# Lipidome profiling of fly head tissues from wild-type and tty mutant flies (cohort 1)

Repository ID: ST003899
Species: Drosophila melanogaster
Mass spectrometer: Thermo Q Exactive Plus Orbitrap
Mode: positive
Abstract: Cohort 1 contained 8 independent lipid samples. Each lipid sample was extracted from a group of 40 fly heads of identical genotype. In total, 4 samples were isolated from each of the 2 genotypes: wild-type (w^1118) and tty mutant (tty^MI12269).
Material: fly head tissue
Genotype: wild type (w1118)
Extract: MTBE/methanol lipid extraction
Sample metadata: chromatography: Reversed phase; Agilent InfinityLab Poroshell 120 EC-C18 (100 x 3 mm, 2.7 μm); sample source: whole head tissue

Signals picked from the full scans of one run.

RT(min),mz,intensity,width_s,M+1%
14.70,467.373,8.1e4,29,-
14.70,589.948,8.1e4,59,-
14.70,623.581,7.2e4,9,-
14.70,924.787,6.6e4,4,-
14.70,575.504,5.7e4,19,-
14.70,306.264,5.3e4,5,-
14.70,833.709,5.0e4,3,-
14.71,823.686,8.6e4,19,-
14.71,461.367,5.4e4,15,-
14.71,874.714,5.3e4,8,-
14.72,726.604,1.1e5,11,-
14.72,594.510,6.5e4,6,-
14.72,688.490,5.6e4,6,-
14.72,784.704,1.6e5,10,64
14.72,734.473,1.4e5,11,-
14.72,700.552,8.9e4,9,-
14.72,601.510,7.7e4,17,-
14.72,812.734,5.0e4,5,-
14.73,343.154,5.2e5,78,-
14.73,778.656,4.9e5,14,48
14.73,982.278,2.9e5,11,-
14.73,996.836,2.2e5,10,68
14.73,622.577,1.3e5,12,-
14.73,598.492,7.2e4,15,-
14.73,849.701,6.7e4,11,-
14.73,564.499,5.0e4,6,-
14.74,729.644,4.1e5,9,31
14.74,678.567,3.6e5,13,49
14.74,370.201,1.8e5,50,-
14.74,622.614,1.2e5,10,41
14.74,895.780,9.5e4,8,-
14.74,684.651,9.0e4,12,-
14.74,1060.640,8.7e4,10,84
14.74,676.660,8.2e4,10,-
14.74,727.607,6.5e4,5,-
14.74,423.456,6.1e4,14,-
14.74,680.481,5.8e4,4,-
14.75,818.664,2.0e5,13,55
14.75,605.551,1.4e5,13,50
14.75,694.562,7.5e4,8,-
14.76,766.656,5.3e5,16,-
14.76,579.535,2.4e5,12,38
14.76,377.320,2.0e5,21,-
14.76,984.800,1.7e5,11,70
14.76,829.652,1.4e5,12,-
14.76,878.745,1.1e5,13,56
14.76,920.792,9.7e4,11,-
14.76,425.342,6.9e4,11,-
14.76,718.563,5.1e4,5,-
14.77,530.466,1.8e5,13,-
14.77,825.738,9.9e4,14,-
14.77,877.805,5.9e4,7,-
14.77,546.525,5.9e4,8,-
14.79,828.649,2.8e5,11,-
14.79,810.683,2.3e5,13,62
14.79,341.305,1.4e5,20,-
14.79,563.540,8.1e4,8,-
14.79,767.659,2.7e5,15,-
14.79,430.888,2.7e5,53,-
14.79,824.735,1.5e5,12,-
14.79,712.624,1.3e5,10,59
14.79,584.635,1.3e5,11,-
14.79,790.632,1.1e5,5,-
14.80,529.462,4.9e5,11,-
14.80,724.609,4.3e5,11,50
14.80,666.567,3.4e5,13,43
14.80,792.671,2.2e5,16,45
14.80,460.364,2.0e5,54,-
14.80,1054.298,1.8e5,11,-
14.80,946.808,6.9e4,7,-
14.80,921.795,5.7e4,8,-
14.81,724.645,4.6e5,9,52
14.81,598.650,3.2e5,11,47
14.81,581.551,2.0e5,10,40
14.81,395.425,1.2e5,10,-
14.81,359.316,1.1e5,48,-
14.81,624.630,8.8e4,13,-
14.81,905.764,8.5e4,9,-
14.81,853.733,7.8e4,16,-
14.81,412.451,7.4e4,11,-
14.81,1044.787,7.3e4,7,-
14.83,756.662,2.4e5,9,-
14.83,844.680,1.7e5,15,53
14.83,1055.298,1.7e5,10,84
14.83,870.695,1.5e5,14,-
14.83,535.545,9.0e4,27,-
14.83,831.692,8.2e4,15,-
14.83,711.633,7.7e4,21,-
14.83,923.775,7.4e4,7,-
14.83,698.666,6.8e4,8,-
14.83,521.457,5.0e4,10,-
14.84,659.522,2.7e5,8,38
14.84,751.628,1.6e5,11,-
14.84,826.714,1.6e5,19,-
14.84,613.462,1.2e5,9,-
14.84,598.577,1.1e5,9,39
14.84,648.641,1.1e5,10,-
14.84,612.629,8.3e4,16,-
14.84,628.530,6.9e4,4,-
14.84,449.912,6.9e4,8,-
14.84,570.619,5.3e4,6,-
14.85,372.319,2.7e5,72,-
14.85,742.657,1.2e5,10,59
14.85,790.631,6.9e4,5,-
14.85,435.456,6.2e4,9,-
14.85,477.503,1.0e5,13,-
14.85,628.588,8.9e4,9,-
14.85,563.577,8.2e4,16,-
14.85,549.489,5.0e4,7,-
14.86,762.638,3.1e5,10,59
14.86,750.625,2.6e5,16,-
14.86,549.561,1.1e5,11,-
14.86,449.472,7.9e4,13,-
14.86,998.851,7.9e4,8,-
14.86,736.645,7.7e4,19,-
14.86,625.969,5.7e4,4,-
14.86,712.609,5.2e4,4,-
14.87,692.583,2.4e5,11,55
14.87,794.687,2.3e5,30,-
14.87,624.593,1.9e5,8,45
14.87,666.603,1.8e5,7,47
14.87,804.648,1.6e5,8,64
14.87,830.687,1.2e5,11,-
14.87,685.537,1.2e5,7,-
14.87,922.771,1.1e5,10,-
14.87,756.465,1.1e5,8,-
14.87,434.883,1.0e5,43,-
14.87,972.837,1.0e5,7,-
14.87,827.717,9.5e4,29,-
14.87,522.431,9.3e4,7,-
14.87,697.618,8.2e4,5,-
14.87,668.656,8.0e4,11,-
14.87,704.582,7.7e4,13,-
14.87,1131.315,6.1e4,3,-
14.87,854.746,5.9e4,6,-
14.87,601.521,5.6e4,19,-
14.88,360.181,2.7e5,57,-
14.88,800.699,2.1e5,12,-
14.88,750.661,1.8e5,8,58
14.88,670.588,1.7e5,5,-
14.88,712.681,1.6e5,9,45
14.88,407.284,1.4e5,44,-
14.88,432.332,1.2e5,46,-
14.88,776.640,9.4e4,15,53
14.88,594.619,9.3e4,12,-
14.88,871.699,9.1e4,13,-
14.88,679.431,9.0e4,10,-
14.88,1128.317,8.5e4,11,-
14.88,948.787,7.1e4,3,-
14.88,830.663,6.7e4,10,-
14.88,566.587,6.2e4,17,-
14.88,877.805,5.7e4,6,-
14.88,544.494,5.4e4,7,-
14.88,954.798,5.4e4,8,-
14.89,607.567,1.8e5,19,43
14.89,580.603,1.3e5,11,46
14.89,851.717,6.3e4,6,-
14.90,755.461,1.8e5,7,-
14.90,549.544,1.2e5,9,-
14.90,1129.317,1.0e5,10,-
14.90,720.686,1.0e5,11,-
14.90,596.635,7.7e4,11,-
14.91,801.701,1.3e5,13,-
14.91,686.541,5.6e4,6,-
14.91,380.280,5.5e4,4,-
14.92,548.540,3.0e5,10,-
14.92,1164.702,6.2e4,5,-
14.93,769.675,2.4e5,16,31
14.93,697.607,2.0e5,7,-
14.93,654.604,1.5e5,5,-
14.93,738.625,1.2e5,10,50
14.93,534.452,1.1e5,52,-
14.93,686.593,9.9e4,10,-
14.93,1130.316,9.0e4,10,-
14.93,421.440,6.5e4,15,-
14.93,656.054,5.2e4,4,-
14.94,677.512,2.0e5,8,-
14.94,393.315,1.6e5,26,32
14.94,790.659,1.3e5,10,-
14.94,902.744,7.3e4,9,-
14.94,316.321,5.7e4,4,-
14.94,550.629,5.6e4,12,-
14.94,860.733,5.4e4,4,-
14.95,411.347,1.4e5,10,-
14.95,795.691,1.4e5,30,-
14.95,708.602,1.2e5,3,-
14.95,375.305,1.1e5,30,-
14.95,389.346,7.7e4,11,-
14.95,847.698,7.4e4,11,-
14.96,820.703,1.3e5,25,-
14.96,525.580,9.0e4,12,-
14.96,710.608,8.2e4,7,72
14.96,776.677,7.9e4,11,-
14.96,673.538,6.8e4,8,-
14.97,713.649,3.2e5,10,28
14.97,510.561,1.2e5,16,-
14.97,797.669,7.2e4,12,-
14.98,768.672,4.1e5,19,-
14.98,810.718,2.7e5,26,-
14.98,833.706,2.5e5,12,-
14.98,332.149,2.2e5,55,-
14.98,948.823,1.6e5,8,-
14.98,846.695,1.3e5,12,-
14.98,813.701,1.2e5,17,-
14.98,678.515,1.0e5,9,-
14.98,657.118,9.9e4,9,-
14.98,353.175,7.3e4,11,-
14.98,507.424,7.1e4,16,-
14.98,382.316,6.8e4,5,-
14.98,1131.315,6.6e4,4,-
14.98,853.768,6.2e4,4,-
14.98,746.702,5.1e4,5,-
14.98,642.604,3.9e5,11,50
14.98,434.311,2.6e5,54,-
14.98,873.714,9.5e4,9,-
14.98,734.596,7.4e4,4,-
14.98,564.989,6.8e4,12,-
14.98,612.182,6.4e4,19,-
14.99,425.342,1.5e5,8,-
14.99,687.623,8.6e4,9,-
14.99,839.538,8.0e4,5,-
14.99,821.706,7.9e4,15,-
14.99,735.573,6.8e4,9,-
14.99,326.254,5.8e4,3,-
14.99,1013.835,5.4e4,3,-
15.00,524.577,1.9e5,12,-
15.00,859.722,1.3e5,10,-
15.00,758.678,1.3e5,9,-
15.00,505.535,9.2e4,15,-
15.00,549.488,8.2e4,11,-
15.00,420.296,7.1e4,8,-
15.00,306.264,6.8e4,21,-
15.00,928.760,6.8e4,10,-
15.00,1165.705,6.1e4,8,-
15.00,305.252,6.0e4,11,-
15.01,668.619,2.2e5,9,-
15.01,797.786,2.0e5,16,-
15.01,949.826,1.0e5,11,-
15.01,431.262,7.6e4,20,-
15.01,746.594,7.0e4,7,-
15.02,832.703,3.9e5,14,-
15.02,754.683,3.4e5,6,-
15.02,812.698,1.8e5,17,-
15.02,609.582,1.5e5,8,-
15.02,838.535,1.2e5,9,-
15.02,608.570,7.6e4,9,-
15.02,322.186,7.6e4,19,-
15.02,1012.831,6.6e4,6,-
15.02,352.306,5.5e4,7,-
15.02,757.638,5.4e4,4,-
15.02,331.002,5.2e4,4,-
15.03,563.916,1.1e5,33,-
15.03,852.765,1.1e5,14,-
15.03,535.884,5.6e4,10,-
15.03,555.890,5.5e4,5,-
15.03,786.528,5.1e4,8,-
15.04,696.686,1.5e5,7,-
15.04,798.789,1.2e5,16,-
15.04,400.254,8.0e4,21,-
15.04,683.164,6.2e4,7,-
15.04,654.677,5.8e4,8,-
15.04,867.784,5.7e4,6,-
15.04,427.378,5.7e4,7,-
15.04,852.729,5.2e4,6,-
15.04,371.205,5.1e4,6,-
15.04,304.248,2.5e5,62,-
15.04,640.697,1.9e5,10,-
15.04,904.761,1.7e5,13,-
15.04,712.633,1.5e5,5,-
15.04,669.623,9.7e4,9,-
15.04,665.571,8.4e4,6,-
15.04,924.786,7.4e4,12,-
15.04,435.315,7.2e4,20,-
15.04,822.682,7.0e4,3,-
15.04,438.366,6.4e4,4,-
15.04,636.556,5.7e4,4,-
15.04,772.274,5.1e4,7,-
15.05,858.718,2.3e5,15,-
15.05,723.624,1.4e5,7,57
15.05,878.781,1.3e5,10,-
15.05,880.760,1.1e5,23,-
15.05,878.818,8.5e4,30,-
15.05,712.609,8.0e4,11,-
15.05,376.342,7.9e4,26,-
15.05,583.567,7.8e4,11,-
15.05,652.661,7.5e4,6,-
15.05,722.594,7.2e4,6,-
15.05,366.264,6.9e4,9,-
15.05,810.682,5.3e4,2,-
15.06,379.252,4.4e5,91,-
15.06,703.527,1.5e5,9,-
15.06,898.727,7.3e4,5,-
15.06,402.228,6.9e4,13,-
15.06,773.589,6.9e4,6,-
15.06,974.838,5.9e4,3,-
15.06,626.609,5.8e4,9,-
15.06,700.253,5.0e4,4,-
15.07,732.614,2.8e5,12,70
15.07,626.681,1.3e5,6,-
15.07,740.641,1.2e5,7,-
15.07,930.776,1.0e5,10,-
15.07,817.681,8.4e4,6,-
15.07,479.393,8.2e4,42,-
15.07,853.768,7.2e4,3,-
15.07,534.886,6.4e4,12,-
15.08,521.457,7.2e4,5,-
15.08,625.969,6.4e4,12,-
15.08,384.296,5.5e4,8,-
15.08,682.029,5.2e4,8,-
15.09,881.763,9.1e4,17,-
15.09,757.557,6.2e4,10,-
15.09,748.609,5.8e4,8,-
15.09,594.618,5.2e4,7,-
15.10,850.750,2.1e5,8,-
15.10,839.753,1.4e5,21,-
15.10,425.363,1.2e5,34,-
15.10,872.711,1.1e5,12,-
15.10,741.715,9.8e4,5,-
15.10,450.333,9.7e4,40,-
15.10,931.780,9.3e4,9,-
15.10,839.674,8.3e4,6,-
15.10,440.483,6.6e4,3,-
15.10,724.646,4.3e5,9,-
15.10,675.554,2.1e5,7,46
15.10,770.688,2.0e5,6,-
15.10,906.777,1.9e5,8,-
15.10,437.363,1.7e5,9,-
15.10,765.680,1.3e5,19,-
15.10,805.674,1.3e5,14,-
15.10,379.336,1.0e5,24,-
15.10,813.659,9.5e4,9,-
15.10,622.650,8.1e4,8,-
15.10,564.989,7.3e4,10,-
15.10,934.805,7.1e4,5,-
15.10,828.728,6.8e4,3,-
15.10,729.544,6.8e4,5,-
15.10,859.524,6.7e4,3,-
15.10,876.765,6.7e4,3,-
15.10,819.627,6.3e4,3,-
15.10,957.608,6.1e4,3,-
15.10,854.745,6.0e4,4,-
15.10,849.738,5.6e4,3,-
15.10,624.629,5.2e4,9,-
15.11,748.717,2.3e5,5,44
15.11,796.703,2.3e5,14,72
15.11,506.421,2.0e5,61,-
15.11,865.768,1.2e5,11,-
15.11,318.191,1.0e5,19,-
15.12,799.685,1.1e5,6,-
15.12,521.440,1.0e5,14,-
15.12,762.662,7.0e4,4,-
15.12,591.608,6.4e4,7,-
15.12,605.624,5.7e4,4,-
15.13,804.671,2.0e5,6,-
15.13,701.569,1.8e5,5,-
15.13,473.440,9.4e4,15,-
15.13,577.593,7.3e4,4,-
15.13,354.285,5.8e4,4,-
15.14,711.621,3.0e5,4,-
15.14,822.718,2.4e5,15,41
15.14,740.712,2.0e5,7,-
15.14,491.409,1.2e5,11,-
15.14,641.701,9.2e4,11,-
15.14,805.711,9.0e4,3,-
15.14,888.765,7.5e4,7,-
15.14,459.424,7.1e4,17,-
15.14,519.550,6.6e4,6,-
15.14,831.693,6.5e4,4,-
15.14,652.625,6.0e4,5,-
15.15,650.006,9.0e4,48,-
15.15,423.456,7.1e4,8,-
15.15,501.375,7.1e4,10,-
15.16,464.349,8.3e4,23,-
15.17,774.732,2.5e5,11,-
15.17,621.974,1.5e5,33,-
15.18,818.723,3.8e5,3,-
15.18,727.565,2.3e5,9,-
15.18,767.660,1.7e5,8,-
15.18,486.356,1.3e5,8,-
15.18,893.800,1.3e5,5,-
15.18,447.915,8.8e4,9,-
15.19,705.544,3.0e5,6,45
15.19,725.638,2.6e5,6,-
15.19,684.049,2.5e5,8,57
15.19,445.278,9.6e4,5,-
15.20,724.634,3.3e5,3,-
15.20,907.779,1.4e5,10,-
15.20,848.734,1.4e5,13,-
15.21,861.737,3.3e5,10,-
15.21,908.791,3.0e5,8,-
15.21,467.382,2.0e5,6,-
15.21,548.468,1.2e5,4,-
15.22,784.703,3.0e5,11,76
15.22,886.749,2.4e5,9,-
15.22,772.720,2.0e5,11,-
15.22,714.624,1.6e5,7,-
15.22,307.248,1.3e5,5,-
15.23,775.736,2.0e5,9,-
15.23,746.629,1.9e5,8,-
15.23,866.780,1.5e5,17,-
